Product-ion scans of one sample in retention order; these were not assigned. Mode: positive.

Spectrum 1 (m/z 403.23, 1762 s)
283.2638 = 100 | 284.2672 = 21 | 313.3007 = 1 | 384.2289 = 5 | 385.2329 = 2

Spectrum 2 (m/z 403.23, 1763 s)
255.1916 = 2 | 270.9945 = 1 | 273.1471 = 1 | 283.2822 = 100 | 284.2744 = 28 |
286.3122 = 1 | 311.2437 = 2 | 313.2228 = 2 | 329.1204 = 20 | 343.1500 = 4 |
345.1510 = 2 | 357.2805 = 2 | 361.2076 = 3 | 367.3022 = 1 | 384.2734 = 4 |
385.2747 = 15 | 386.2120 = 4

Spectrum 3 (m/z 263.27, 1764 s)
104.9923 = 3 | 132.1386 = 100 | 146.1539 = 2

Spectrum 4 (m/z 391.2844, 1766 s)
99.1125 = 3 | 113.0738 = 27 | 114.1068 = 13 | 149.0283 = 80 | 149.9966 = 34 |
167.1012 = 12 | 167.9968 = 8 | 195.0757 = 3 | 196.1597 = 2 | 260.2319 = 3 |
261.1257 = 8 | 262.1227 = 11 | 279.1990 = 30 | 280.1278 = 66 | 307.0179 = 5 |
332.1072 = 9 | 333.1761 = 3 | 334.0955 = 4 | 346.3243 = 2 | 348.2307 = 2 |
350.0852 = 2 | 356.2578 = 3 | 357.2038 = 6 | 364.2886 = 3 | 374.3129 = 25 |
375.3156 = 18 | 384.1336 = 3 | 391.2806 = 100

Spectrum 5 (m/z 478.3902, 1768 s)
237.2663 = 3 | 291.3262 = 3 | 337.2621 = 3 | 348.3730 = 3 | 365.2360 = 4 |
372.7048 = 3 | 377.4116 = 3 | 379.2034 = 3 | 390.3991 = 3 | 391.2613 = 4 |
393.3066 = 7 | 415.3033 = 3 | 417.2906 = 4 | 418.2426 = 18 | 419.3142 = 12 |
420.3842 = 7 | 421.3458 = 9 | 433.3120 = 3 | 434.2633 = 3 | 435.3150 = 4 |
436.4560 = 2 | 442.3426 = 6 | 443.2453 = 12 | 460.4221 = 44 | 461.3008 = 56 |
469.3581 = 3 | 470.1418 = 2 | 478.3970 = 100

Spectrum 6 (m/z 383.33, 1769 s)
123.0494 = 1 | 157.0546 = 1 | 179.1070 = 1 | 183.1699 = 1 | 193.2302 = 1 |
209.1507 = 1 | 225.1904 = 1 | 239.1538 = 1 | 247.1830 = 1 | 251.1483 = 1 |
253.0736 = 2 | 267.2093 = 1 | 271.1753 = 1 | 281.2440 = 1 | 295.1366 = 1 |
301.1982 = 1 | 309.2730 = 1 | 323.1978 = 3 | 324.3345 = 1 | 325.1872 = 1 |
327.0981 = 3 | 337.2779 = 1 | 339.2209 = 1 | 341.2452 = 1 | 347.2178 = 1 |
365.2387 = 10 | 366.2153 = 1 | 383.3290 = 100

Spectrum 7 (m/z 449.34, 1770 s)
133.1681 = 5 | 141.1286 = 11 | 142.1063 = 8 | 239.1205 = 11 | 289.1844 = 6 |
290.2964 = 7 | 291.2602 = 14 | 299.2202 = 6 | 309.1557 = 5 | 319.2323 = 9 |
323.3451 = 5 | 333.2368 = 5 | 335.1240 = 29 | 345.2000 = 6 | 349.2896 = 8 |
361.3123 = 16 | 369.3901 = 7 | 375.2321 = 6 | 387.3004 = 9 | 389.1873 = 43 |
391.2080 = 18 | 403.3718 = 14 | 405.2671 = 12 | 407.3171 = 7 | 413.3798 = 9 |
430.3491 = 12 | 431.3274 = 100 | 432.2538 = 21

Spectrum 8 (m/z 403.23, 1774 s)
283.2638 = 100 | 284.2672 = 21 | 313.3017 = 1 | 384.2287 = 5 | 385.2322 = 2

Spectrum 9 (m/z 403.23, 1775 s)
255.0472 = 2 | 273.1532 = 2 | 283.2713 = 100 | 284.2555 = 29 | 291.1565 = 1 |
313.2735 = 2 | 329.0835 = 25 | 343.2062 = 4 | 345.2177 = 2 | 357.3659 = 2 |
359.2006 = 1 | 361.2505 = 3 | 367.2408 = 2 | 375.3159 = 1 | 384.2251 = 4 |
385.2615 = 15 | 386.1897 = 3

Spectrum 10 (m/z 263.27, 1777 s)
104.9923 = 3 | 132.1385 = 100 | 146.1546 = 2 | 245.1538 = 1 | 245.2262 = 1

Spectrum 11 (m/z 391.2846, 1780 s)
71.0890 = 17 | 72.0966 = 6 | 114.1072 = 16 | 149.0322 = 100 | 150.0019 = 51 |
157.0340 = 4 | 167.1135 = 20 | 168.0829 = 9 | 195.1745 = 6 | 252.1592 = 4 |
261.2077 = 11 | 262.1831 = 19 | 265.1692 = 2 | 276.2107 = 2 | 279.1101 = 51 |
280.1651 = 89 | 307.0875 = 4 | 332.1948 = 13 | 333.2856 = 2 | 334.0580 = 8 |
346.4070 = 3 | 348.1507 = 4 | 350.1571 = 3 | 356.3884 = 4 | 357.2563 = 10 |
373.3467 = 8 | 374.3056 = 39 | 375.3231 = 22

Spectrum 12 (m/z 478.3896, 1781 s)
307.1360 = 6 | 349.3789 = 6 | 365.2966 = 7 | 377.2940 = 6 | 379.3024 = 7 |
389.3222 = 8 | 390.2755 = 7 | 391.2537 = 9 | 393.2505 = 14 | 396.6888 = 6 |
404.2851 = 7 | 415.2904 = 12 | 417.4017 = 14 | 418.2911 = 39 | 419.2834 = 30 |
420.2746 = 19 | 421.2234 = 19 | 432.3743 = 7 | 433.3254 = 6 | 434.2779 = 10 |
435.2711 = 12 | 442.1056 = 9 | 443.2087 = 29 | 459.4623 = 28 | 460.4198 = 100 |
461.3255 = 98 | 469.3541 = 7 | 469.9740 = 10

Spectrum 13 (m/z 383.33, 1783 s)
123.1494 = 7 | 137.1471 = 8 | 157.1172 = 10 | 183.1399 = 7 | 209.0967 = 6 |
211.1742 = 8 | 223.1631 = 5 | 225.2270 = 7 | 237.0808 = 6 | 239.2075 = 8 |
247.2817 = 11 | 251.2012 = 9 | 253.1419 = 16 | 269.1396 = 5 | 281.2473 = 7 |
283.2711 = 5 | 295.3128 = 17 | 301.3025 = 12 | 309.2126 = 10 | 311.3687 = 5 |
323.2593 = 32 | 325.1998 = 12 | 327.0961 = 28 | 337.3345 = 9 | 341.3331 = 7 |
347.3084 = 8 | 365.2811 = 100 | 366.2827 = 10

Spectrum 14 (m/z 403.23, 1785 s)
255.1703 = 2 | 271.0988 = 1 | 273.1483 = 2 | 283.2665 = 100 | 284.2401 = 31 |
284.9174 = 2 | 287.2554 = 1 | 311.2637 = 1 | 313.2991 = 1 | 315.2442 = 1 |
328.2677 = 2 | 329.1376 = 27 | 343.1281 = 5 | 344.2696 = 1 | 345.1742 = 2 |
357.2390 = 2 | 359.1649 = 2 | 361.1833 = 4 | 367.2859 = 2 | 384.3565 = 9 |
385.2781 = 15 | 386.1828 = 5

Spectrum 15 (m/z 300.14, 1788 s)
100.1242 = 5 | 199.0593 = 37 | 200.1028 = 42 | 201.0515 = 5 | 225.1458 = 5 |
226.1492 = 8 | 236.1668 = 4 | 237.1686 = 5 | 239.2003 = 9 | 240.2187 = 26 |
241.2432 = 10 | 243.2331 = 7 | 244.1985 = 6 | 253.1682 = 4 | 254.1750 = 15 |
256.0450 = 7 | 258.2936 = 11 | 264.1796 = 7 | 265.0503 = 6 | 270.1314 = 6 |
272.2890 = 6 | 281.2158 = 7 | 282.2031 = 100 | 283.1493 = 94

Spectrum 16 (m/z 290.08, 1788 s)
106.0862 = 23 | 107.0894 = 7 | 111.0444 = 8 | 116.1070 = 5 | 127.0756 = 22 |
139.1118 = 9 | 167.1070 = 15 | 169.0863 = 100 | 169.9668 = 36 | 171.1384 = 10 |
173.9734 = 8 | 175.9156 = 6 | 185.1172 = 17 | 187.9775 = 57 | 201.1127 = 21 |
205.0443 = 6 | 205.9883 = 19 | 227.1284 = 32 | 228.0084 = 17 | 228.2044 = 19 |
230.0241 = 19 | 237.1134 = 10 | 246.0194 = 8 | 248.0362 = 10 | 255.1222 = 8 |
271.1647 = 5 | 272.1636 = 5 | 273.1336 = 18

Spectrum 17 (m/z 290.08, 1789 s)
169.1671 = 7 | 185.1812 = 3 | 201.1765 = 2 | 205.1907 = 1 | 227.0544 = 13 |
228.1618 = 3 | 229.9871 = 100 | 230.9370 = 2 | 232.1197 = 2 | 233.1868 = 1 |
245.2432 = 1 | 246.1568 = 1 | 247.9463 = 24 | 255.1480 = 4 | 262.2637 = 1 |
271.2617 = 5 | 272.2685 = 13 | 273.1348 = 64

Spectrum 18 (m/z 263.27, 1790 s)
104.9924 = 4 | 132.1385 = 100 | 146.1542 = 2 | 245.1547 = 1 | 245.2264 = 1

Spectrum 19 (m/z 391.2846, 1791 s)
71.0766 = 13 | 72.0694 = 4 | 113.1032 = 23 | 114.0873 = 10 | 148.9996 = 78 |
150.0522 = 38 | 166.9805 = 16 | 168.0626 = 7 | 195.0949 = 3 | 260.8961 = 8 |
262.1682 = 12 | 279.2042 = 31 | 280.1245 = 67 | 290.1453 = 2 | 306.8522 = 2 |
320.3718 = 2 | 329.0529 = 2 | 332.1141 = 11 | 333.2595 = 4 | 334.0813 = 4 |
348.2982 = 3 | 350.1665 = 3 | 357.1987 = 3 | 373.2294 = 4 | 374.2364 = 29 |
375.1414 = 22 | 384.2722 = 3 | 391.2872 = 100

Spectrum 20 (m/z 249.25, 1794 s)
118.1216 = 25 | 132.1004 = 100 | 189.1005 = 3 | 191.1003 = 1 | 203.1525 = 2 |
207.0802 = 2 | 213.1760 = 1 | 221.0881 = 1 | 231.1216 = 10

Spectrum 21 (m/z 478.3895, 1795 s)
307.2682 = 6 | 321.2119 = 6 | 337.0490 = 7 | 347.2777 = 8 | 348.2668 = 7 |
364.3331 = 6 | 365.2540 = 9 | 377.2300 = 9 | 379.1993 = 7 | 391.3083 = 13 |
393.1772 = 16 | 417.2454 = 10 | 418.2285 = 28 | 419.1877 = 28 | 420.2516 = 16 |
421.2342 = 19 | 432.2645 = 6 | 433.3338 = 8 | 434.2524 = 8 | 435.2422 = 14 |
437.2416 = 8 | 442.2811 = 8 | 443.2771 = 24 | 450.4367 = 5 | 459.4278 = 26 |
460.4644 = 100 | 461.3082 = 95 | 469.4349 = 18

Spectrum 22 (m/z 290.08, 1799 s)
106.1104 = 3 | 149.1721 = 1 | 169.0825 = 5 | 185.0035 = 3 | 201.1038 = 2 |
205.1476 = 2 | 227.1578 = 13 | 228.2474 = 3 | 230.0035 = 100 | 231.1123 = 1 |
232.1313 = 1 | 246.1315 = 2 | 248.0084 = 21 | 254.2071 = 1 | 255.2005 = 4 |
271.2169 = 5 | 272.2794 = 12 | 273.1292 = 65

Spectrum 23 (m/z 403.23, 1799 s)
283.2637 = 100 | 284.2671 = 20 | 313.3005 = 1 | 384.2286 = 7 | 385.2328 = 2

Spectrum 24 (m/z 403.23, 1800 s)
123.1522 = 1 | 197.0968 = 1 | 255.2503 = 2 | 269.1917 = 2 | 271.1476 = 1 |
273.1943 = 2 | 283.2789 = 100 | 284.2786 = 29 | 285.1748 = 1 | 311.3100 = 1 |
312.3827 = 1 | 313.3370 = 2 | 327.8081 = 1 | 329.1494 = 31 | 343.1808 = 4 |
345.1514 = 2 | 357.3281 = 2 | 359.3340 = 2 | 361.1076 = 3 | 367.3637 = 2 |
384.2897 = 5 | 385.2862 = 17 | 386.2662 = 4

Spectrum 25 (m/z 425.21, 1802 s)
123.1230 = 1 | 181.0216 = 1 | 209.2138 = 1 | 237.2158 = 1 | 239.0930 = 1 |
253.1400 = 1 | 267.0876 = 1 | 279.1932 = 1 | 281.1788 = 1 | 293.1469 = 1 |
295.1096 = 2 | 307.1123 = 1 | 311.1909 = 1 | 323.1616 = 1 | 325.1714 = 1 |
337.1619 = 2 | 343.2428 = 1 | 351.2786 = 1 | 365.2133 = 13 | 367.1959 = 2 |
369.2566 = 1 | 379.2027 = 1 | 383.3151 = 1 | 389.2250 = 1 | 406.2800 = 2 |
407.2551 = 10 | 408.2456 = 4 | 425.2122 = 100

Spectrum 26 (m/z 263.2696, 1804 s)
104.9922 = 4 | 132.1385 = 100 | 146.1543 = 2

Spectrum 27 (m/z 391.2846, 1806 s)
71.0927 = 15 | 99.1338 = 3 | 113.1024 = 31 | 114.1087 = 17 | 149.0513 = 100 |
150.0450 = 48 | 157.1606 = 4 | 167.0597 = 23 | 168.1352 = 9 | 195.1059 = 4 |
251.0396 = 3 | 261.0429 = 10 | 262.0974 = 18 | 279.1848 = 51 | 280.1949 = 91 |
304.2854 = 4 | 307.0768 = 4 | 329.0645 = 3 | 332.2780 = 11 | 334.3001 = 6 |
348.2368 = 4 | 349.2071 = 3 | 350.2360 = 4 | 356.3235 = 4 | 357.3177 = 7 |
374.3393 = 38 | 375.2574 = 19 | 384.2637 = 6

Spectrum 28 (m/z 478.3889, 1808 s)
123.1001 = 5 | 293.1422 = 7 | 337.2735 = 8 | 347.3762 = 8 | 348.3290 = 7 |
364.2849 = 5 | 365.2220 = 7 | 378.4200 = 5 | 390.3763 = 6 | 391.2688 = 12 |
393.1876 = 13 | 397.1447 = 7 | 404.2885 = 7 | 415.3245 = 15 | 418.2846 = 32 |
419.2078 = 20 | 420.2050 = 13 | 421.2156 = 22 | 433.3518 = 6 | 434.3188 = 12 |
435.2820 = 8 | 442.3461 = 12 | 443.2537 = 23 | 459.4653 = 18 | 460.4434 = 100 |
461.3116 = 86 | 469.3044 = 5 | 470.0727 = 10

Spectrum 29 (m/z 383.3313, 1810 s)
123.0859 = 7 | 137.1098 = 6 | 157.0994 = 8 | 163.1495 = 8 | 197.0558 = 5 |
211.1139 = 5 | 225.1770 = 6 | 237.1891 = 5 | 239.2408 = 7 | 247.2101 = 11 |
251.1532 = 9 | 253.1683 = 15 | 267.2666 = 7 | 271.1934 = 6 | 281.2824 = 5 |
295.2325 = 14 | 301.2381 = 9 | 309.3065 = 8 | 321.3056 = 5 | 323.2651 = 22 |
325.2090 = 12 | 327.2303 = 24 | 337.2478 = 6 | 339.2366 = 5 | 341.3652 = 5 |
347.2024 = 10 | 365.3064 = 100 | 366.2899 = 7

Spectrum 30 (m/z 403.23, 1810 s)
283.2637 = 100 | 284.2671 = 21 | 313.3015 = 1 | 384.2288 = 7 | 385.2329 = 2

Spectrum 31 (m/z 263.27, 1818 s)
104.9926 = 4 | 132.1385 = 100 | 146.1543 = 2

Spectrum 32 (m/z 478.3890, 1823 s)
307.2253 = 6 | 348.2340 = 9 | 365.1559 = 7 | 375.4335 = 5 | 379.2628 = 5 |
391.2897 = 11 | 393.2522 = 11 | 397.2898 = 5 | 404.1991 = 6 | 405.2275 = 7 |
415.3334 = 10 | 416.3485 = 6 | 417.4917 = 10 | 418.2352 = 32 | 419.1957 = 30 |
420.2586 = 17 | 421.2152 = 20 | 432.3736 = 9 | 433.2740 = 8 | 434.2279 = 7 |
435.2242 = 13 | 442.3082 = 15 | 443.2555 = 20 | 450.4370 = 6 | 459.3265 = 18 |
460.4395 = 100 | 461.3106 = 95 | 469.4063 = 11

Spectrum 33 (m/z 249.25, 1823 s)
118.0980 = 30 | 132.1603 = 100 | 189.2307 = 2 | 191.1797 = 1 | 203.1525 = 2 |
207.1490 = 2 | 213.2224 = 1 | 221.2547 = 1 | 231.1213 = 12 | 232.1599 = 1

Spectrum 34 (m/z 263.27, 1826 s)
104.9923 = 4 | 132.1385 = 100 | 146.1542 = 2

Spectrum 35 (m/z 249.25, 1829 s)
118.1506 = 29 | 132.1437 = 100 | 175.1877 = 1 | 187.2193 = 2 | 189.0574 = 3 |
207.1118 = 2 | 221.1162 = 1 | 231.1616 = 12 | 232.1458 = 1

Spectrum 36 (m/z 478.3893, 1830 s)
123.1415 = 6 | 333.1083 = 6 | 347.4299 = 6 | 365.3502 = 7 | 379.2849 = 8 |
389.3151 = 9 | 390.2968 = 5 | 391.2390 = 9 | 393.1608 = 17 | 394.0801 = 7 |
400.2732 = 6 | 415.3382 = 7 | 417.3546 = 12 | 418.2746 = 33 | 419.2061 = 28 |
420.3751 = 15 | 421.2410 = 16 | 432.3657 = 9 | 433.3670 = 10 | 434.2498 = 6 |
435.3528 = 10 | 442.1773 = 16 | 443.2335 = 21 | 459.5122 = 24 | 460.3468 = 69 |
461.2784 = 100 | 462.1262 = 5 | 469.3121 = 8

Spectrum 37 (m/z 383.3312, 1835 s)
123.0725 = 10 | 137.0883 = 8 | 157.0832 = 7 | 197.1911 = 6 | 209.1375 = 6 |
211.1895 = 7 | 225.2066 = 5 | 237.2231 = 7 | 239.1811 = 9 | 247.2504 = 10 |
251.1945 = 7 | 253.0817 = 21 | 267.2768 = 7 | 269.1140 = 6 | 281.1796 = 7 |
283.2366 = 7 | 295.1843 = 14 | 301.2928 = 13 | 309.2563 = 10 | 321.2354 = 6 |
323.1542 = 33 | 325.2369 = 13 | 327.1334 = 26 | 337.2133 = 5 | 341.3362 = 7 |
347.2804 = 10 | 365.2696 = 100 | 366.2501 = 8

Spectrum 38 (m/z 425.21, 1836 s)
123.0302 = 7 | 181.1173 = 6 | 193.1709 = 5 | 237.2374 = 8 | 239.2311 = 7 |
251.1930 = 8 | 253.1699 = 6 | 267.1469 = 8 | 281.2086 = 6 | 293.1374 = 8 |
295.2354 = 14 | 311.1744 = 9 | 323.2054 = 7 | 337.2265 = 16 | 343.1912 = 6 |
347.2065 = 6 | 351.2129 = 12 | 363.3150 = 6 | 365.1847 = 100 | 366.2470 = 8 |
367.2678 = 17 | 369.2184 = 5 | 379.2327 = 10 | 381.1611 = 7 | 383.2639 = 7 |
389.2658 = 8 | 407.3293 = 66 | 408.3143 = 26

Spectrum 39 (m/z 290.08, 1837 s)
169.1463 = 5 | 171.2108 = 1 | 185.1382 = 2 | 201.2250 = 2 | 205.1236 = 1 |
227.0634 = 15 | 228.2672 = 3 | 229.9716 = 100 | 231.0701 = 2 | 232.0880 = 2 |
236.7364 = 1 | 243.2679 = 2 | 247.9134 = 24 | 254.1728 = 1 | 255.1313 = 4 |
262.2613 = 1 | 271.2374 = 8 | 272.2682 = 14 | 273.1268 = 62

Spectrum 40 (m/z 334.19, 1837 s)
104.9922 = 100 | 116.8415 = 2 | 119.0853 = 3 | 131.0338 = 1 | 133.9144 = 1 |
191.0099 = 2 | 201.1128 = 2 | 215.1282 = 43 | 231.9420 = 4 | 241.2724 = 5 |
249.7938 = 2 | 249.9544 = 4 | 251.8426 = 2 | 263.0439 = 2 | 275.9637 = 2 |
277.8944 = 2 | 316.1962 = 4 | 316.2115 = 3 | 321.3659 = 1 | 334.1919 = 38

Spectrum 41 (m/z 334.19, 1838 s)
99.1206 = 12 | 101.1186 = 12 | 104.9856 = 56 | 111.1411 = 6 | 112.9739 = 11 |
115.0693 = 7 | 131.0585 = 6 | 149.0867 = 6 | 151.1762 = 11 | 152.1237 = 6 |
157.1128 = 10 | 169.1287 = 12 | 215.1170 = 73 | 249.0891 = 10 | 257.2653 = 6 |
259.2750 = 9 | 271.1924 = 7 | 274.1850 = 26 | 276.1626 = 39 | 277.1481 = 5 |
288.2248 = 8 | 292.1848 = 16 | 298.1756 = 9 | 299.1599 = 13 | 315.2933 = 12 |
316.2429 = 100 | 317.2494 = 69 | 325.1064 = 5

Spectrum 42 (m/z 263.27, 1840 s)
104.9923 = 5 | 132.1384 = 100 | 146.1543 = 2

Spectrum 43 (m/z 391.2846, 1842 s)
72.0929 = 4 | 113.1353 = 34 | 114.1311 = 12 | 115.0713 = 2 | 133.0816 = 2 |
148.9838 = 100 | 150.0426 = 44 | 166.9601 = 19 | 168.1120 = 9 | 195.1203 = 5 |
261.1838 = 9 | 262.1183 = 18 | 279.1118 = 50 | 280.1437 = 92 | 285.3114 = 2 |
290.2516 = 2 | 307.0905 = 3 | 318.0565 = 3 | 329.2681 = 3 | 332.0452 = 10 |
333.0733 = 4 | 334.1059 = 5 | 346.3319 = 3 | 356.2499 = 3 | 357.2177 = 9 |
373.4400 = 8 | 374.2626 = 29 | 375.1869 = 26

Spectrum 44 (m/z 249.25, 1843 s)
118.0934 = 26 | 132.1100 = 100 | 161.1525 = 1 | 189.0848 = 2 | 191.0752 = 2 |
203.1725 = 2 | 205.1720 = 1 | 207.1294 = 1 | 213.1525 = 1 | 221.2055 = 1 |
231.1050 = 12 | 232.0040 = 1

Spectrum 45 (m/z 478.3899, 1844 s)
123.1140 = 3 | 321.1302 = 4 | 337.1174 = 3 | 361.2100 = 3 | 365.2192 = 3 |
375.3264 = 4 | 377.2980 = 4 | 390.3430 = 3 | 391.3375 = 6 | 393.1766 = 7 |
415.1829 = 4 | 416.2523 = 3 | 417.3320 = 5 | 418.2636 = 17 | 419.2709 = 15 |
420.2416 = 7 | 421.1722 = 8 | 433.3788 = 4 | 434.3498 = 4 | 435.2974 = 5 |
436.3904 = 4 | 437.1874 = 4 | 442.5088 = 6 | 443.2748 = 8 | 459.5321 = 11 |
460.4694 = 41 | 461.3344 = 52 | 478.3877 = 100

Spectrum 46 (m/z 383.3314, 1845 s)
123.0317 = 7 | 137.0724 = 7 | 157.1136 = 9 | 181.0618 = 6 | 197.2196 = 5 |
209.1075 = 5 | 223.1551 = 6 | 225.2576 = 5 | 237.1315 = 5 | 239.1588 = 10 |
251.0851 = 9 | 253.2007 = 18 | 267.0159 = 10 | 281.2220 = 6 | 295.1729 = 16 |
301.1936 = 10 | 309.1709 = 7 | 323.2869 = 26 | 325.1555 = 9 | 327.1542 = 27 |
337.2991 = 8 | 341.2313 = 6 | 347.3300 = 9 | 355.3521 = 5 | 364.4056 = 5 |
365.3173 = 100 | 366.2231 = 8

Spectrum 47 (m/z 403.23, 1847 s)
283.2639 = 100 | 284.2672 = 20 | 311.2943 = 1 | 384.2296 = 6 | 385.2329 = 3

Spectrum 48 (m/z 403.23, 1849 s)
195.0270 = 1 | 197.0761 = 2 | 255.1399 = 3 | 269.1601 = 2 | 271.2209 = 2 |
273.1843 = 3 | 283.2805 = 100 | 284.2957 = 32 | 302.2593 = 1 | 307.3261 = 1 |
311.3094 = 1 | 313.3206 = 2 | 315.1926 = 1 | 316.2075 = 1 | 327.1863 = 1 |
328.3500 = 4 | 329.1640 = 36 | 341.3661 = 1 | 343.0258 = 5 | 345.1571 = 3 |
347.2808 = 1 | 357.3881 = 2 | 359.2419 = 2 | 361.2153 = 6 | 367.2880 = 3 |
384.3646 = 8 | 385.2883 = 21 | 386.2005 = 6

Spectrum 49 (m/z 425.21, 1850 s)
123.0489 = 7 | 181.0757 = 6 | 237.0849 = 7 | 239.1848 = 6 | 251.2188 = 5 |
253.1675 = 5 | 267.1522 = 5 | 281.2276 = 5 | 293.1547 = 6 | 295.1713 = 15 |
309.1251 = 6 | 311.1488 = 5 | 323.1507 = 7 | 325.3038 = 6 | 337.1997 = 11 |
343.1687 = 5 | 351.2607 = 10 | 363.2672 = 6 | 365.1783 = 100 | 366.1644 = 6 |
367.1578 = 14 | 379.3202 = 6 | 381.1722 = 8 | 383.2520 = 6 | 389.3312 = 7 |
406.4163 = 16 | 407.3228 = 66 | 408.3353 = 26

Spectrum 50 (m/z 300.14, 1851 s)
169.0704 = 4 | 179.1842 = 3 | 186.2338 = 5 | 197.2219 = 3 | 199.0608 = 31 |
200.1049 = 23 | 210.1695 = 3 | 211.2595 = 3 | 215.0470 = 3 | 239.2546 = 6 |
240.0991 = 20 | 241.0982 = 3 | 242.0399 = 5 | 243.1982 = 8 | 244.2699 = 5 |
254.2692 = 13 | 256.0640 = 7 | 258.2628 = 12 | 258.9388 = 4 | 264.2607 = 5 |
265.2935 = 6 | 271.7562 = 4 | 273.2985 = 4 | 281.2562 = 6 | 282.2200 = 100 |
283.1485 = 78

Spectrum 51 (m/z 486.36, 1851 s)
101.0580 = 66 | 140.8478 = 61 | 247.0360 = 68 | 255.2330 = 86 | 265.1450 = 100 |
283.2698 = 75 | 307.3127 = 62 | 329.1752 = 71 | 368.9892 = 56 | 417.9427 = 64 |
483.5640 = 65

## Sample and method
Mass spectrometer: LTQ Velos ETD
Sample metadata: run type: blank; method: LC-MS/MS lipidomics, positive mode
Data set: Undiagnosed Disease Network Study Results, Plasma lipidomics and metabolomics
